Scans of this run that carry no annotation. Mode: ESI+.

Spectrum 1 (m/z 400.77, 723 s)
201.31, int 5
311.60, int 100
312.61, int 20
400.78, int 49

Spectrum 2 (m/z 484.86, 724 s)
71.16, int 22
85.19, int 23
89.15, int 100
117.21, int 5
130.22, int 7
133.22, int 66
134.22, int 5
173.54, int 7
173.55, int 10
177.29, int 24
226.44, int 5
229.44, int 11
273.51, int 10
283.46, int 7
327.53, int 21
328.53, int 4
467.82, int 76
468.83, int 30
484.86, int 25

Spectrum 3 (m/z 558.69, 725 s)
73.12, int 10
91.15, int 14
114.19, int 16
173.55, int 12
223.28, int 32
225.27, int 13
227.25, int 15
229.23, int 6
285.29, int 27
286.29, int 6
299.36, int 18
300.36, int 6
301.34, int 7
343.34, int 6
355.42, int 27
356.42, int 12
357.40, int 76
358.40, int 35
359.38, int 100
360.39, int 35
371.47, int 25
372.47, int 15
398.47, int 7
415.45, int 12
416.45, int 6
419.41, int 10
489.54, int 8
490.54, int 6

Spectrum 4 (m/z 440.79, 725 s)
71.16, int 19
85.19, int 24
89.15, int 97
117.21, int 4
130.22, int 7
133.22, int 59
173.54, int 9
177.29, int 20
229.44, int 16
239.39, int 6
273.51, int 7
283.46, int 32
423.75, int 100
424.76, int 20
440.79, int 10

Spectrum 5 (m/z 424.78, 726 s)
71.16, int 8
71.94, int 6
89.15, int 76
133.22, int 50
135.63, int 7
151.25, int 7
173.52, int 6
173.54, int 18
173.55, int 10
177.29, int 13
195.32, int 26
208.78, int 6
213.40, int 71
227.43, int 10
239.39, int 100
240.39, int 8
301.59, int 7
327.40, int 6
342.81, int 6
354.20, int 7
379.68, int 9
394.04, int 6
407.71, int 7
407.74, int 18
424.62, int 14

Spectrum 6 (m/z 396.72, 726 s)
71.16, int 25
73.14, int 5
85.19, int 26
89.15, int 100
130.22, int 9
133.22, int 61
151.25, int 6
177.29, int 12
195.32, int 4
229.44, int 10
239.39, int 35
273.51, int 5
379.68, int 80
380.69, int 21

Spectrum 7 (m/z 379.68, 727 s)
71.16, int 27
85.19, int 21
89.15, int 100
96.38, int 6
114.92, int 6
119.89, int 5
133.22, int 47
147.17, int 4
151.25, int 6
173.54, int 9
173.55, int 16
177.29, int 12
195.32, int 31
213.40, int 38
232.31, int 9
239.39, int 17
250.33, int 11
272.83, int 5
315.75, int 5
335.61, int 7
379.62, int 9
379.68, int 14

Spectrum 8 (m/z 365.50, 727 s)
103.64, int 4
162.35, int 5
170.27, int 4
173.54, int 12
173.55, int 43
237.59, int 4
242.91, int 3
324.24, int 4
365.47, int 6
365.50, int 100

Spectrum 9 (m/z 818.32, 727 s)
173.42, int 4
173.52, int 5
173.53, int 7
173.54, int 35
173.55, int 8
175.60, int 4
217.18, int 4
265.24, int 4
328.87, int 5
332.17, int 5
339.82, int 4
353.62, int 16
365.33, int 5
374.25, int 4
421.08, int 4
557.01, int 4
579.86, int 18
580.86, int 7
592.08, int 100
592.14, int 6
593.09, int 79
602.61, int 6
614.25, int 5
737.08, int 6
818.32, int 44

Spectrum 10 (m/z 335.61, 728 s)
71.16, int 24
85.19, int 25
89.15, int 100
107.18, int 5
130.22, int 8
133.22, int 33
151.25, int 5
173.54, int 7
177.29, int 7
195.32, int 28
335.55, int 16
335.61, int 14

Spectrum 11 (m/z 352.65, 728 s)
71.16, int 23
85.19, int 28
89.15, int 100
107.18, int 5
130.22, int 4
133.22, int 47
151.25, int 5
173.54, int 4
177.29, int 8
195.32, int 60
229.44, int 7
335.61, int 82
336.62, int 15

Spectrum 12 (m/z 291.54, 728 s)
57.13, int 41
71.16, int 34
85.19, int 31
89.15, int 100
107.18, int 5
130.22, int 9
133.22, int 22
151.25, int 41
173.54, int 13

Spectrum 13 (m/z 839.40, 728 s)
95.18, int 5
109.21, int 7
121.22, int 8
145.16, int 6
163.81, int 6
173.53, int 9
173.54, int 46
173.55, int 19
207.75, int 7
239.47, int 11
265.52, int 11
271.49, int 9
313.58, int 100
314.59, int 73
315.59, int 20
329.35, int 8
339.63, int 79
340.63, int 54
341.64, int 15
503.98, int 7
540.83, int 13
578.09, int 44
579.10, int 84
580.10, int 39
583.83, int 47
584.84, int 25

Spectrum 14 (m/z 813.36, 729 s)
239.47, int 7
313.58, int 100
314.59, int 29
465.71, int 4
539.82, int 14
540.83, int 9
552.05, int 40
553.05, int 28

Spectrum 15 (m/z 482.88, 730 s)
89.15, int 59
110.26, int 4
133.22, int 45
137.48, int 5
144.29, int 5
162.67, int 4
173.55, int 31
177.29, int 13
182.01, int 4
283.46, int 100
284.46, int 16

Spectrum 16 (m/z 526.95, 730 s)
71.04, int 6
89.15, int 59
104.51, int 5
111.93, int 6
115.25, int 5
121.98, int 5
133.22, int 70
142.87, int 5
150.12, int 5
171.09, int 5
173.53, int 8
173.54, int 28
177.29, int 19
181.49, int 6
239.39, int 8
283.46, int 6
327.53, int 100
328.53, int 22
352.67, int 6
381.06, int 5
391.82, int 7
526.95, int 12

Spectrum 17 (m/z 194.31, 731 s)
58.12, int 25
71.01, int 4
107.16, int 14
112.08, int 9
135.18, int 100
173.54, int 7
194.31, int 99

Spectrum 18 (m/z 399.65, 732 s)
83.17, int 22
99.08, int 12
101.20, int 13
125.12, int 4
142.26, int 5
143.15, int 12
173.54, int 16
199.27, int 100
200.27, int 6
243.34, int 5
299.46, int 79
300.46, int 10
399.65, int 21

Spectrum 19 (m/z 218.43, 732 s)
53.95, int 2
57.13, int 4
60.55, int 2
70.13, int 6
88.16, int 11
89.85, int 2
90.56, int 2
91.02, int 2
91.47, int 2
102.19, int 5
106.19, int 10
121.68, int 2
136.06, int 3
141.24, int 2
154.09, int 2
169.55, int 2
173.54, int 8
173.55, int 20
177.13, int 5
177.23, int 2
200.03, int 2
200.40, int 11
218.43, int 100

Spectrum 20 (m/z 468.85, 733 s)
67.81, int 5
89.15, int 71
130.21, int 8
133.22, int 55
173.54, int 16
173.55, int 12
177.29, int 16
193.06, int 5
195.32, int 4
227.43, int 4
239.39, int 16
243.01, int 4
250.17, int 4
250.86, int 4
283.46, int 100
284.46, int 13
290.25, int 4
451.81, int 6
468.85, int 5

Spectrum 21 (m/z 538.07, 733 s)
173.54, int 18
281.57, int 33
282.56, int 100
283.56, int 21
299.60, int 36
300.61, int 10
422.39, int 5
538.07, int 43

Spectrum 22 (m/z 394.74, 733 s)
66.54, int 6
69.25, int 5
70.00, int 6
72.87, int 5
74.00, int 5
74.19, int 5
89.15, int 54
107.18, int 5
111.28, int 5
115.43, int 6
118.15, int 5
124.60, int 5
133.22, int 30
173.54, int 21
173.56, int 5
176.97, int 5
177.29, int 8
193.40, int 5
195.32, int 100
196.32, int 5
362.74, int 6
377.70, int 8
394.72, int 25

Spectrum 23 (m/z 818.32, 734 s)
173.54, int 19
173.55, int 18
313.58, int 6
353.62, int 16
354.62, int 5
579.85, int 18
592.03, int 6
592.08, int 100
593.09, int 79
805.86, int 4
818.32, int 36

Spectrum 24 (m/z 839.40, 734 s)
95.18, int 8
109.21, int 5
173.54, int 23
191.19, int 4
239.47, int 7
247.49, int 5
265.52, int 7
313.58, int 100
314.59, int 36
339.63, int 78
340.63, int 26
465.71, int 7
539.82, int 16
540.83, int 10
565.86, int 8
566.87, int 6
578.09, int 53
579.10, int 61
583.83, int 33

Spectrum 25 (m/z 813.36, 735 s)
109.21, int 6
121.58, int 4
144.35, int 4
159.15, int 4
173.51, int 6
173.52, int 5
173.54, int 12
173.55, int 24
174.72, int 5
184.65, int 6
197.00, int 6
235.80, int 5
239.47, int 10
240.48, int 8
313.58, int 100
314.59, int 79
315.59, int 33
359.46, int 5
403.24, int 6
539.82, int 6
540.83, int 9
541.82, int 18
542.83, int 6
552.05, int 31
553.05, int 49
554.06, int 44
555.06, int 12
647.05, int 6

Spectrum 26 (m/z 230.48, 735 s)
58.12, int 61
62.12, int 7
64.00, int 5
67.81, int 7
68.19, int 5
76.45, int 5
79.86, int 5
111.45, int 7
120.86, int 6
121.09, int 7
122.09, int 11
133.88, int 5
145.13, int 13
151.26, int 6
151.41, int 5
173.54, int 68
189.17, int 7
230.48, int 100

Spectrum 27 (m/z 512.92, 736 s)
75.59, int 5
87.13, int 6
89.15, int 100
90.15, int 6
91.07, int 4
92.01, int 4
96.20, int 4
107.02, int 5
109.37, int 5
130.22, int 9
133.22, int 86
134.22, int 6
149.91, int 5
172.24, int 5
173.54, int 38
177.29, int 19
183.99, int 5
227.43, int 7
283.46, int 19
327.53, int 100
328.53, int 21
495.88, int 10
512.92, int 17

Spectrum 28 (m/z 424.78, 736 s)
71.16, int 4
76.60, int 4
83.07, int 4
88.74, int 4
89.15, int 50
107.18, int 4
133.22, int 45
151.25, int 4
173.54, int 15
175.77, int 4
177.29, int 7
195.32, int 17
239.39, int 100
240.39, int 7
383.56, int 4
407.74, int 10
424.62, int 8

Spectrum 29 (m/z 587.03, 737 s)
82.26, int 6
85.19, int 8
87.13, int 8
89.15, int 100
123.51, int 8
124.60, int 7
129.17, int 7
130.21, int 11
133.22, int 94
173.54, int 58
173.55, int 23
177.29, int 30
213.35, int 8
237.89, int 8
246.24, int 8
280.67, int 8
327.53, int 8
342.69, int 8
371.60, int 18
394.05, int 7
415.67, int 83
416.67, int 26
564.98, int 8
587.04, int 32

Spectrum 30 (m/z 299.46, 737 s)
75.02, int 2
75.95, int 2
98.52, int 2
119.00, int 2
119.87, int 2
151.43, int 2
173.54, int 4
174.80, int 2
190.31, int 2
216.51, int 2
225.31, int 4
229.35, int 5
239.34, int 2
240.47, int 2
241.29, int 2
242.33, int 3
253.41, int 15
257.37, int 10
258.54, int 11
277.25, int 2
281.43, int 28
282.56, int 3
299.46, int 100

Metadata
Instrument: Orbitrap ID-X
Method: Orbitrap ID-X, positive mode, MS2
Run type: blank
Title: DOM Interlab-LCMS 2021 - lab13
Tags: DOM, Interlab study
